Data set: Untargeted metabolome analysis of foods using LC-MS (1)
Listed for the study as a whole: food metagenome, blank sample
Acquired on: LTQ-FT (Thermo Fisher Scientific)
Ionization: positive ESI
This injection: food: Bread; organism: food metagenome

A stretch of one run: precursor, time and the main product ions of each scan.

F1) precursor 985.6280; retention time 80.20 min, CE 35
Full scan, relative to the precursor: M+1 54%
intense: 468.3641	518.4169
moderate: 450.4879	451.4599	469.4737	500.3728	519.5120	621.3704
faint: 501.3632	532.4629	554.9683	571.3577	622.3512	730.2781

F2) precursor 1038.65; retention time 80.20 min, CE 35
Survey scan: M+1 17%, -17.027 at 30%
intense: 518.3778	519.3687	520.3483
moderate: 500.5050	501.4938	502.4534	521.4587	533.3531	623.4153
faint: 503.6135	534.2559	621.1384	622.3021	624.3533	979.5146	1020.6897

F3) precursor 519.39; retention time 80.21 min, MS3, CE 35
intense: 501.3578
faint: 184.0809	185.0127

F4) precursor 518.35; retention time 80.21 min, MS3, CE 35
intense: 500.3339
moderate: 184.0344

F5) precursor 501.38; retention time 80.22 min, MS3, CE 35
intense: 442.2584
moderate: 441.3549
faint: 443.3694

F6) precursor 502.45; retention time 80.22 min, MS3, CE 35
intense: 442.5674	443.3192
faint: 263.4894

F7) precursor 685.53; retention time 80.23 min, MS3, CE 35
intense: 626.4523
moderate: 502.6193
faint: 264.3859	406.6852

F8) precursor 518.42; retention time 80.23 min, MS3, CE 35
intense: 500.3976
moderate: 184.0390

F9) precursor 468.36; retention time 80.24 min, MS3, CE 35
intense: 450.4742
moderate: 184.1502

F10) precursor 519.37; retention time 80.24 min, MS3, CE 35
intense: 501.3542
moderate: 184.0871
faint: 184.9995

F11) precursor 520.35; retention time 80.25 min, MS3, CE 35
intense: 502.5007
faint: 185.1336	186.3459	500.3707

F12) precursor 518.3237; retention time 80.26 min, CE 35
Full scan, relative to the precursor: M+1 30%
intense: 500.3631
moderate: 184.0704

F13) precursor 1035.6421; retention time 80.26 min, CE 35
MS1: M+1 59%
intense: 501.4157	518.3592	519.4002
moderate: 500.4411	520.3334	622.3423
faint: 502.4315	532.3638	533.4855	621.2784	623.3853

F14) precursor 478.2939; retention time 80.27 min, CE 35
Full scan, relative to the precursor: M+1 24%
intense: 337.3640	460.2061
faint: 417.1363

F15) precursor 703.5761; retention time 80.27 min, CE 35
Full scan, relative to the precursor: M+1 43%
intense: 685.5090	686.5643
moderate: 626.5176
faint: 520.5182	627.4251	687.4852

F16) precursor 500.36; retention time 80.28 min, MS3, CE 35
intense: 441.3461

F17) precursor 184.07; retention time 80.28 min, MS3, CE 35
intense: 85.9998	125.0052
moderate: 59.8407
faint: 55.9935	165.9506

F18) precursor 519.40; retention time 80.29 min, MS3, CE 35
intense: 501.4019
moderate: 184.0272

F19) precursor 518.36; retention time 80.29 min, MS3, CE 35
intense: 500.4706
moderate: 184.0496

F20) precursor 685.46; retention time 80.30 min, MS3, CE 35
intense: 502.6732	626.2422
moderate: 358.9332

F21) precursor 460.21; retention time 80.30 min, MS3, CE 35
intense: 263.2279	417.1185
moderate: 245.2751	306.3026	334.1363	442.3517
faint: 155.0458	165.1001	289.3719	347.1900	348.4909	431.3596	443.3251

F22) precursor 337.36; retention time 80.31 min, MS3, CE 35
intense: 134.9560	149.0637	245.2850	263.2533	319.3497
moderate: 109.0841	112.8503	119.0975	121.0367	133.0857	145.1116	156.9318	161.1519	163.0737	175.0481	179.2326	187.1761	255.5469	301.4052
faint: 106.8524	108.4525	136.9069	146.8927	151.0388	173.0199	185.0674	189.2562	201.5245	203.3797	209.2629	217.3694	221.2397	223.2344	227.2003	235.2964	241.3884

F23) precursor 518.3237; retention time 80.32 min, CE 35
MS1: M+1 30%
intense: 500.4176
moderate: 184.0420

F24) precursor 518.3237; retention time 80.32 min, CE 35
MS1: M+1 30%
intense: 500.3972
moderate: 183.9547	501.4097

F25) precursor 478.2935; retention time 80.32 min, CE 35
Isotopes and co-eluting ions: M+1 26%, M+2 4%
intense: 337.3523	460.2885
faint: 417.1069

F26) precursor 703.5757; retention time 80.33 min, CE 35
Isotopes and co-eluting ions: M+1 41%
intense: 685.5302
faint: 365.4106	626.5777

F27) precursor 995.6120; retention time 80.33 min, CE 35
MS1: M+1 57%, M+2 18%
intense: 523.5975	528.0239	606.5330

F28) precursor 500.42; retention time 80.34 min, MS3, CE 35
intense: 441.2672

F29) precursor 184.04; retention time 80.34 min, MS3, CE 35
intense: 85.9740	125.0136
faint: 59.8099	166.0690

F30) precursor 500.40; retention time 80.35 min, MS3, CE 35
intense: 441.3002
moderate: 442.2259

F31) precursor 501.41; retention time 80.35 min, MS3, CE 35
intense: 442.3034
moderate: 441.2576

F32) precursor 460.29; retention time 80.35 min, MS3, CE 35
intense: 263.2499	417.1281
moderate: 245.2858	306.4246
faint: 155.0681	167.0619	271.3413	277.2727	307.2646	334.3528	360.6968	362.0966	380.4875	442.1268	443.2411

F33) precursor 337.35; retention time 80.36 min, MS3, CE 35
intense: 121.1234	161.0728	163.1750	175.1578	189.0423	263.2188	319.3377
moderate: 104.8951	106.9133	109.0630	119.1832	123.0149	131.2279	132.8156	135.0263	137.0070	147.1111	149.1319	173.2831	179.1126	185.2305	190.9977	213.3669	245.3195	301.2283
faint: 125.0254	145.2953	152.9999	171.2342	177.2851	193.2083	197.0339	201.0557	205.1227	235.3946	249.1898

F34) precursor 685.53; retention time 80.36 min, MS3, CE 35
intense: 626.4577
moderate: 502.5397
faint: 341.4483	531.2166	657.3577

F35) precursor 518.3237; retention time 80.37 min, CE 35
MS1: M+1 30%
intense: 500.4062
moderate: 184.0582

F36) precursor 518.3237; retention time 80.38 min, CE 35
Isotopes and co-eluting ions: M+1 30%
intense: 500.3812	501.4764
moderate: 184.0064

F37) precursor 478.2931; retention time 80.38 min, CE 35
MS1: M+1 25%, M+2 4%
intense: 337.3980	460.2630
faint: 263.2344	417.1146

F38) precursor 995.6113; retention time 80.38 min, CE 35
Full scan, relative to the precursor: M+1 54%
intense: 454.9929	683.1238	715.5851	866.8265	873.6842	951.9791
moderate: 852.3831	960.2522

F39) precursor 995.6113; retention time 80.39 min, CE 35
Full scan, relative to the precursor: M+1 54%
intense: 501.9437	519.1959	874.2948	934.6716
moderate: 500.2055

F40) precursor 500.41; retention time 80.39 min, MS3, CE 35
intense: 441.2558
